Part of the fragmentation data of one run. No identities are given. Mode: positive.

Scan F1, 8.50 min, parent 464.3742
74.0991 = 75
88.1112 = 4
147.0652 = 3
207.0343 = 4
222.9056 = 3
223.0711 = 2
227.1889 = 6
249.8297 = 2
343.0053 = 7
343.0230 = 4
405.3747 = 3
429.2906 = 4
429.3666 = 5
431.0900 = 6
447.1107 = 9
447.1310 = 2
464.3746 = 100

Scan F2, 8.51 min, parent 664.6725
59.0637 = 11
278.2843 = 2
279.2872 = 2
280.2946 = 1
296.2327 = 1
297.3043 = 1
339.2982 = 1
369.3518 = 3
370.3535 = 4
496.2596 = 1
606.6297 = 2
616.6260 = 1
628.6292 = 1
629.5392 = 3
629.5658 = 1
629.6317 = 1
644.6299 = 1
646.6415 = 16
647.4446 = 1
647.5606 = 1
647.6652 = 4
664.6705 = 100

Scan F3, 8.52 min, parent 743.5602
169.0467 = 1
183.0586 = 1
191.0672 = 1
205.0788 = 1
223.0973 = 1
231.0970 = 1
375.2194 = 1
507.3714 = 1
537.3890 = 10
551.4008 = 4
559.4108 = 5
573.4211 = 2
573.4425 = 1
577.3849 = 1
577.4203 = 11
591.4401 = 5
599.4470 = 5
613.4514 = 3
708.5199 = 2
708.5601 = 1
726.5331 = 1
743.5555 = 100

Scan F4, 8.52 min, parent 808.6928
88.1139 = 4
184.0722 = 4
261.2160 = 2
264.2653 = 3
495.4393 = 11
509.3965 = 2
517.4234 = 6
545.4628 = 4
573.4857 = 5
591.4925 = 1
603.5294 = 1
625.5088 = 3
628.6426 = 1
748.5980 = 3
749.4815 = 1
749.5172 = 2
749.5372 = 1
755.6488 = 5
765.5883 = 3
773.6643 = 31
791.5490 = 1
808.6884 = 100

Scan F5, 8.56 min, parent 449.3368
59.0638 = 53
368.3372 = 2
414.2927 = 1
449.3365 = 100

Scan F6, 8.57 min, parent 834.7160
243.2132 = 2
261.2215 = 6
517.4268 = 8
521.4567 = 25
535.4119 = 2
543.4429 = 5
545.4564 = 5
571.4750 = 8
573.4907 = 4
599.5079 = 10
781.6804 = 9
799.6804 = 100
816.7103 = 2
834.7123 = 65

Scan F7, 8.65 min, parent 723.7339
88.1137 = 34
135.1169 = 1
147.1169 = 1
161.1325 = 1
264.2686 = 2
301.2208 = 1
302.2238 = 1
319.2248 = 2
320.2340 = 2
337.2386 = 1
338.2441 = 1
355.1841 = 1
369.3517 = 36
370.3556 = 49
600.6000 = 2
618.6193 = 20
636.6288 = 10
670.5616 = 3
688.5762 = 6
706.5813 = 4
723.7332 = 100

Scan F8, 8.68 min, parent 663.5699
262.2510 = 7
263.2574 = 5
264.2703 = 4
265.2708 = 2
277.2198 = 4
279.2263 = 2
295.2254 = 3
367.3362 = 2
369.3524 = 22
381.3236 = 2
430.3804 = 3
446.3747 = 2
491.4615 = 3
495.2648 = 8
549.4697 = 4
551.3328 = 7
607.3851 = 9
627.6399 = 3
645.5571 = 12
645.6393 = 55
661.4728 = 2
663.5624 = 100

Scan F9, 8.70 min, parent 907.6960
184.0752 = 5
277.2152 = 6
278.2180 = 4
491.3751 = 12
492.3763 = 16
577.5196 = 21
578.5215 = 46
589.4796 = 23
590.4845 = 45
615.4958 = 32
616.5009 = 69
747.6152 = 13
748.6173 = 51
854.7286 = 14
872.7434 = 100
889.7855 = 3
890.7190 = 3

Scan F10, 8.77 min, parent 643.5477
341.3049 = 17
342.3075 = 21
369.3508 = 12
608.5695 = 100
626.5792 = 4
643.5453 = 14

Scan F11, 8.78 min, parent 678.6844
59.0627 = 7
161.1315 = 3
233.2255 = 3
243.2090 = 3
275.1945 = 3
363.3044 = 5
365.3265 = 2
367.3364 = 17
369.3518 = 100
580.5395 = 17
629.5867 = 2
643.5494 = 50
660.6558 = 26
661.5529 = 8
661.6680 = 10
678.6818 = 100

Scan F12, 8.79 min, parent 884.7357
277.2173 = 1
285.2209 = 3
521.4530 = 2
523.4708 = 3
547.4709 = 16
549.4861 = 21
569.4543 = 4
573.4879 = 7
575.5020 = 4
587.4655 = 14
589.4833 = 3
593.4550 = 3
595.4703 = 3
597.4841 = 2
599.5025 = 5
601.5143 = 2
613.4812 = 6
621.4874 = 5
831.6899 = 1
849.6952 = 62
867.7028 = 22
884.7299 = 100

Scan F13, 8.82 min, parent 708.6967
59.0640 = 21
263.2389 = 1
264.2678 = 2
409.3320 = 10
411.3481 = 19
435.3466 = 11
437.3639 = 3
463.3786 = 7
465.3999 = 1
491.4108 = 6
493.4261 = 1
519.4408 = 5
521.4595 = 2
547.4738 = 6
575.5057 = 11
603.5344 = 3
632.6345 = 7
650.6495 = 2
691.5703 = 1
691.6047 = 1
706.4217 = 1
708.6926 = 100

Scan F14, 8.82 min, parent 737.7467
88.1140 = 46
264.2687 = 5
614.6229 = 3
632.6365 = 35
650.6444 = 15
737.7489 = 100

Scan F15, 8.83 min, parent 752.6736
88.1147 = 12
102.1292 = 80
103.0871 = 7
103.1321 = 12
264.2691 = 13
265.2758 = 6
369.3505 = 3
433.3648 = 3
436.3401 = 4
479.3750 = 4
495.4463 = 4
523.4702 = 4
549.5073 = 4
615.6209 = 7
632.6398 = 33
633.6385 = 51
635.6450 = 5
635.6658 = 3
650.6464 = 18
651.6471 = 23
735.5635 = 4
752.6793 = 100

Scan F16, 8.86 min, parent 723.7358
74.0986 = 12
264.2690 = 9
282.2753 = 2
369.3503 = 2
370.3528 = 2
614.6223 = 3
632.6323 = 55
650.6412 = 21
706.5803 = 2
723.7320 = 100

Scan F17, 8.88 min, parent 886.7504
259.2046 = 5
549.4870 = 7
569.4582 = 3
571.4710 = 3
575.5031 = 18
589.4807 = 3
595.4726 = 8
597.4857 = 3
833.6992 = 3
851.7113 = 100
869.7126 = 5
886.7441 = 56

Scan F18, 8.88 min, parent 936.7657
285.2234 = 2
573.4875 = 5
575.5021 = 15
599.5032 = 31
601.5179 = 24
619.4717 = 4
621.4863 = 8
623.5016 = 2
645.4888 = 3
883.7128 = 2
901.7264 = 100
918.7510 = 2
936.7584 = 89

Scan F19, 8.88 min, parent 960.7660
267.2113 = 1
285.2216 = 1
309.2211 = 2
337.2741 = 2
339.2869 = 1
597.4854 = 2
599.5033 = 22
621.4871 = 6
623.5021 = 11
625.5177 = 6
645.4872 = 4
925.7265 = 51
942.7464 = 2
943.7292 = 1
960.7606 = 100

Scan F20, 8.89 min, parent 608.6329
88.1138 = 1
240.2633 = 1
254.2806 = 1
268.3002 = 19
286.3101 = 4
340.3591 = 7
368.3944 = 1
573.5915 = 1
590.6210 = 21
591.3588 = 1
591.5579 = 1
591.6091 = 4
608.6339 = 100

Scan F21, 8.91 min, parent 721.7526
59.0641 = 25
88.1140 = 40
135.1156 = 1
317.2119 = 1
335.2221 = 1
369.3518 = 13
370.3556 = 14
424.3093 = 1
451.2124 = 1
580.5401 = 6
616.6509 = 4
634.6430 = 18
686.5581 = 3
686.6266 = 2
704.5677 = 3
721.7538 = 100

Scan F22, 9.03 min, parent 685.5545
183.1751 = 1
299.1993 = 1
317.2097 = 7
369.3519 = 4
411.3474 = 9
412.3503 = 15
439.3782 = 17
440.3824 = 30
467.4102 = 24
468.4136 = 51
495.4415 = 7
496.4453 = 18
523.4740 = 1
524.4799 = 5
685.5601 = 100

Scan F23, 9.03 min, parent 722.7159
59.0636 = 27
369.3509 = 7
423.3479 = 5
425.3629 = 13
437.3672 = 2
449.3627 = 6
451.3798 = 3
463.3792 = 4
521.4542 = 4
522.5220 = 2
561.4886 = 4
575.5004 = 7
589.5233 = 3
607.5562 = 2
623.6609 = 3
646.6571 = 4
664.6528 = 2
673.6404 = 2
687.6252 = 2
704.7047 = 2
705.6686 = 2
722.7072 = 100

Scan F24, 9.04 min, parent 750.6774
59.0643 = 1
88.0786 = 1
88.1135 = 27
365.3174 = 1
369.3500 = 1
370.3553 = 1
561.4762 = 1
683.6620 = 1
709.3749 = 2
750.6711 = 100

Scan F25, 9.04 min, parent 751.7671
59.0640 = 2
88.1133 = 35
89.1168 = 1
264.2673 = 3
369.3488 = 1
628.6409 = 2
634.6568 = 1
646.6475 = 21
652.6501 = 1
664.6581 = 8
749.3672 = 1
751.7627 = 100

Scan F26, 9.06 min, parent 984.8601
88.1138 = 11
603.5295 = 1
879.7286 = 1
949.7753 = 1
966.6805 = 1
984.8537 = 100

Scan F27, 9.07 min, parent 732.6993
88.1135 = 5
135.1161 = 3
147.1160 = 3
161.1332 = 3
175.1483 = 3
243.2113 = 3
244.2147 = 2
327.2308 = 3
328.2319 = 3
329.2388 = 3
368.3371 = 3
369.3515 = 54
370.3547 = 100
371.3588 = 59
697.5825 = 41
714.6064 = 2
732.6893 = 40

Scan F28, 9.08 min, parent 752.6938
59.0628 = 1
88.1135 = 35
369.3515 = 1
647.6611 = 1
665.6628 = 1
734.6365 = 1
750.2839 = 1
752.6878 = 100

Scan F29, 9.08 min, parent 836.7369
184.0713 = 1
515.4089 = 1
517.4194 = 3
521.4524 = 5
523.4686 = 9
537.4489 = 21
541.4292 = 1
549.4874 = 13
561.4400 = 1
563.4662 = 18
565.4822 = 9
577.5222 = 4
591.4999 = 17
619.5261 = 6
735.5699 = 2
801.6939 = 3
801.7235 = 1
818.6703 = 2
819.6484 = 2
819.6888 = 2
819.7147 = 4
836.7299 = 100

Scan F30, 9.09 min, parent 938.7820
285.2215 = 3
311.2370 = 3
575.5031 = 15
576.5052 = 3
577.5137 = 4
601.5186 = 53
603.5355 = 8
621.4875 = 8
623.5024 = 11
647.5039 = 9
903.7422 = 100
920.7666 = 2
938.7765 = 55

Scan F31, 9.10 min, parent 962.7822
285.2202 = 2
309.2206 = 3
339.2879 = 3
599.5031 = 8
601.5187 = 42
623.5035 = 7
625.5201 = 17
627.5325 = 3
645.4887 = 7
647.5056 = 5
909.7290 = 2
927.7432 = 82
962.7777 = 100

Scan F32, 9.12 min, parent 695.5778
161.1337 = 1
309.2395 = 4
327.2484 = 8
369.3512 = 23
407.2569 = 1
579.5324 = 1
580.5366 = 41
678.5146 = 1
695.5854 = 100

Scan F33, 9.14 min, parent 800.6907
88.1138 = 9
111.0927 = 3
184.0739 = 8
262.2491 = 2
263.2615 = 1
335.1976 = 2
369.3555 = 4
391.2898 = 1
392.2848 = 2
396.2034 = 1
502.4841 = 2
504.5056 = 1
599.5044 = 3
680.6291 = 2
687.5833 = 1
740.5231 = 3
740.6318 = 13
759.5955 = 2
764.5651 = 1
782.5676 = 5
782.7288 = 14
800.6821 = 100

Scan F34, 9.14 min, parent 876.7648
261.2222 = 4
369.3514 = 2
559.4775 = 3
561.4868 = 3
563.4996 = 11
565.5132 = 3
571.4662 = 2
573.4874 = 6
575.4975 = 2
577.4976 = 2
585.4827 = 7
589.4821 = 2
599.5015 = 6
603.4641 = 2
603.5023 = 3
788.6000 = 2
789.6047 = 4
823.7143 = 4
841.7230 = 90
859.7078 = 2
859.7428 = 3
876.7561 = 100

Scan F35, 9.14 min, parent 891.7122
261.2210 = 3
573.4858 = 5
574.4910 = 9
575.5030 = 2
576.5081 = 4
577.5183 = 5
578.5204 = 10
599.4991 = 6
600.5063 = 13
602.5182 = 2
838.7365 = 6
856.7448 = 86
873.7713 = 3
874.7606 = 2
891.7075 = 100

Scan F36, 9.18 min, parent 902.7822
261.2186 = 2
575.5045 = 4
585.4863 = 4
587.5005 = 4
589.5160 = 7
591.5322 = 3
597.4836 = 10
599.5033 = 4
629.4796 = 5
849.7344 = 4
867.7406 = 100
885.7213 = 2
902.7693 = 73

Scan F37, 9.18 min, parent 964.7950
337.2576 = 2
575.5013 = 8
601.5177 = 21
602.5180 = 3
603.5335 = 19
625.5178 = 3
627.5340 = 13
647.5031 = 7
649.5234 = 6
673.5182 = 5
929.7574 = 100
964.7914 = 98

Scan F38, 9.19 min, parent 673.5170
135.1144 = 3
147.1172 = 4
161.1329 = 5
162.1367 = 2
189.1638 = 2
243.2097 = 4
245.2170 = 3
259.2421 = 2
260.2448 = 3
287.2692 = 4
288.2769 = 2
303.2327 = 7
304.2357 = 6
305.2428 = 7
358.3394 = 14
367.3370 = 12
368.3538 = 4
369.3487 = 79
370.3552 = 80
371.3586 = 49
638.6155 = 100
656.6168 = 4

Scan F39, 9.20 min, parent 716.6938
59.0636 = 14
369.3571 = 1
716.6921 = 100

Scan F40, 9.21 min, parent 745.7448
88.0773 = 2
88.1134 = 46
383.3637 = 2
604.5446 = 2
687.5267 = 1
687.5667 = 9
745.7397 = 100

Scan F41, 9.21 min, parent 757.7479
100.1135 = 16
184.0749 = 3
282.2768 = 3
337.2416 = 15
338.2436 = 14
669.5554 = 2
688.5762 = 4
689.5645 = 4
696.6068 = 3
697.5894 = 54
739.6169 = 5
740.5117 = 2
757.7404 = 100

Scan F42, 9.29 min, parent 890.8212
243.2111 = 2
261.2217 = 7
573.4881 = 17
575.5027 = 3
577.5187 = 27
591.4944 = 4
599.5034 = 26
603.5297 = 2
617.5087 = 3
837.7306 = 11
855.7421 = 100
873.7407 = 5

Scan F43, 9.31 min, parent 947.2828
59.0646 = 3
369.2441 = 2
663.4811 = 2
664.4960 = 3
690.5237 = 3
883.7682 = 2
929.7584 = 3
944.7195 = 3
947.2875 = 100

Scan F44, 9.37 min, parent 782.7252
88.1140 = 37
118.1231 = 1
184.0722 = 2
495.4424 = 1
523.4683 = 6
551.5003 = 10
782.7198 = 100

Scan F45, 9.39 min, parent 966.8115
311.2368 = 3
575.4989 = 2
577.5186 = 7
603.5331 = 21
604.5380 = 5
605.5413 = 4
629.5492 = 8
647.5018 = 6
649.5162 = 13
651.5327 = 5
675.5327 = 4
931.7719 = 100
948.7960 = 2
966.8068 = 91

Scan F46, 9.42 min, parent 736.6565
74.0986 = 7
88.1151 = 1
179.0009 = 2
369.3519 = 2
371.3621 = 2
397.3909 = 2
398.3879 = 4
399.3888 = 2
431.2850 = 4
437.3650 = 1
437.4013 = 1
439.3781 = 2
463.3834 = 5
551.4999 = 6
577.5283 = 3
687.6768 = 1
701.5740 = 12
701.6530 = 5
701.7079 = 1
719.5895 = 2
719.7340 = 1
736.6552 = 100

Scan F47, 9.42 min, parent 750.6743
88.1139 = 16
451.3827 = 3
453.3970 = 2
465.3918 = 1
477.3976 = 4
479.4101 = 2
491.4077 = 1
493.4229 = 1
505.4247 = 2
521.4614 = 1
549.4871 = 14
561.4908 = 1
563.5044 = 2
577.5209 = 1
591.5355 = 1
715.6759 = 1
715.7173 = 1
750.6713 = 100

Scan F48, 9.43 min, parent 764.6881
102.1292 = 3
465.3946 = 14
467.4071 = 5
491.4106 = 2
493.4258 = 33
519.4422 = 11
521.4578 = 14
547.4713 = 25
575.5040 = 8
579.5313 = 2
747.6541 = 2
764.6776 = 100

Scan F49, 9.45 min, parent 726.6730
88.1131 = 7
211.2063 = 1
439.3733 = 2
453.3972 = 5
467.4091 = 11
481.4237 = 15
495.4417 = 2
509.4556 = 15
523.4696 = 2
537.4844 = 4
659.6368 = 1
691.6545 = 1
726.6657 = 100

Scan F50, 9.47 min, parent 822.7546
74.0987 = 10
88.1132 = 5
100.1130 = 3
101.1107 = 3
102.1288 = 100
184.0710 = 5
474.3295 = 3
549.4734 = 5
563.4927 = 4
566.4838 = 3
735.5629 = 6
745.6319 = 12
787.6495 = 7
805.6536 = 4
805.6929 = 10
805.7663 = 4

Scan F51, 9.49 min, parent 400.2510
74.0975 = 3
88.1136 = 100
102.1307 = 5
132.1398 = 3
271.1558 = 8
382.3077 = 2
383.2321 = 4
383.2794 = 20
400.2526 = 59

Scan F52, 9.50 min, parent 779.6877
59.0639 = 7
88.1138 = 1
221.0450 = 2
222.0480 = 1
473.3187 = 1
474.3301 = 3
490.3295 = 1
492.3382 = 1
501.3922 = 1
523.3717 = 1
573.4820 = 1
578.4962 = 1
578.5213 = 1
726.6112 = 2
743.4713 = 1
744.6235 = 16
744.7535 = 1
761.7495 = 1
762.6365 = 4
777.1100 = 1
779.6815 = 100

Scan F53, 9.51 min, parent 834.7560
88.0764 = 1
88.1139 = 32
521.4534 = 2
523.4686 = 1
535.4354 = 1
547.4705 = 4
549.4872 = 5
561.4534 = 1
575.5035 = 28
577.5186 = 5
603.5323 = 14
817.6883 = 3
834.7470 = 100

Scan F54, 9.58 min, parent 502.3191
88.1144 = 35
109.1008 = 2
132.1379 = 2
264.2652 = 4
333.1776 = 3
467.3770 = 11
485.3394 = 8
502.3200 = 100

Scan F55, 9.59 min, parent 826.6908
161.1345 = 2
525.3947 = 3
527.4099 = 18
529.4254 = 3
603.5322 = 41
809.6887 = 1
826.6929 = 100

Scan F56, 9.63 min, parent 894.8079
261.2203 = 5
575.5024 = 21
577.5176 = 26
578.5262 = 11
579.5330 = 42
593.5092 = 5
594.5167 = 8
595.4771 = 14
595.5187 = 8
596.4738 = 44
597.4794 = 70
598.4899 = 67
599.4951 = 79
600.5071 = 20
601.5104 = 23
603.5380 = 18
605.5487 = 9
620.5345 = 13
621.5380 = 20
859.7139 = 11
859.7688 = 11
877.7193 = 100

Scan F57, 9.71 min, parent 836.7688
88.1139 = 39
521.4545 = 1
549.4880 = 10
563.4641 = 2
575.5084 = 1
577.5202 = 40
605.5520 = 1
818.6942 = 1
819.7062 = 2
836.7643 = 100

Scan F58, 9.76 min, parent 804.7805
505.4243 = 56
507.4404 = 77
509.4556 = 78
519.4412 = 16
522.5244 = 24
523.4723 = 12
531.4383 = 42
533.4560 = 23
545.4568 = 54
547.4696 = 100
549.4889 = 12
559.4696 = 63
561.4852 = 21
563.5027 = 12
573.4880 = 14
575.5034 = 87
587.5031 = 20
589.5176 = 13
603.5303 = 72
786.7784 = 17
787.6809 = 27
804.7881 = 33

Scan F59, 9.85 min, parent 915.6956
88.1139 = 46
89.1167 = 5
599.5050 = 2
600.5081 = 3
601.5200 = 5
602.5251 = 9
849.6917 = 2
880.7516 = 1
898.7623 = 2
915.6819 = 100

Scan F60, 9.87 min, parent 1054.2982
184.0724 = 3
185.0782 = 1
207.0335 = 1
221.0857 = 2
281.0507 = 5
295.1032 = 1
341.0203 = 2
355.0683 = 12
369.1236 = 1
415.0409 = 1
429.0906 = 6
503.1077 = 5
577.1230 = 1
799.1946 = 1
1037.2548 = 2
1037.2833 = 1
1054.2950 = 100

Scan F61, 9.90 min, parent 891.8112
88.1140 = 10
102.1277 = 8
576.5073 = 10
577.5158 = 29
578.5195 = 69
579.5234 = 100
580.5271 = 84
592.5084 = 5
604.5295 = 6
617.5179 = 10
618.5133 = 13
874.7470 = 57

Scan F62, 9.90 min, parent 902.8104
74.0986 = 3
88.1133 = 2
102.1286 = 11
575.4985 = 1
591.5292 = 1
599.4993 = 1
601.5217 = 2
885.7041 = 1
885.8303 = 1
899.8442 = 1
902.8094 = 100

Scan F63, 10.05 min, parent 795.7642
493.4260 = 6
494.4286 = 10
495.4416 = 50
496.4450 = 81
521.4566 = 56
522.4601 = 100
523.4727 = 19
524.4761 = 38
549.4889 = 27
550.4922 = 60
551.5042 = 6
552.5080 = 15
577.5196 = 26
578.5234 = 71
605.5517 = 2
606.5527 = 9
778.6977 = 5

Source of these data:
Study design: Glioblastoma stem-like cells (GSC 8-11) were transduced with lentiviral shRNA against ACADM (two hairpins) or a scrambled control to see how lipid levels change when ACADM is knocked down. Each sample was split into four replicates for lipidomics.
This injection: run type: pooled QC
Data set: Metabolomics Workbench ST000819 - GNPS - Looking for changes in lipid levels with knock out of ACADM (shACADM) (part II)
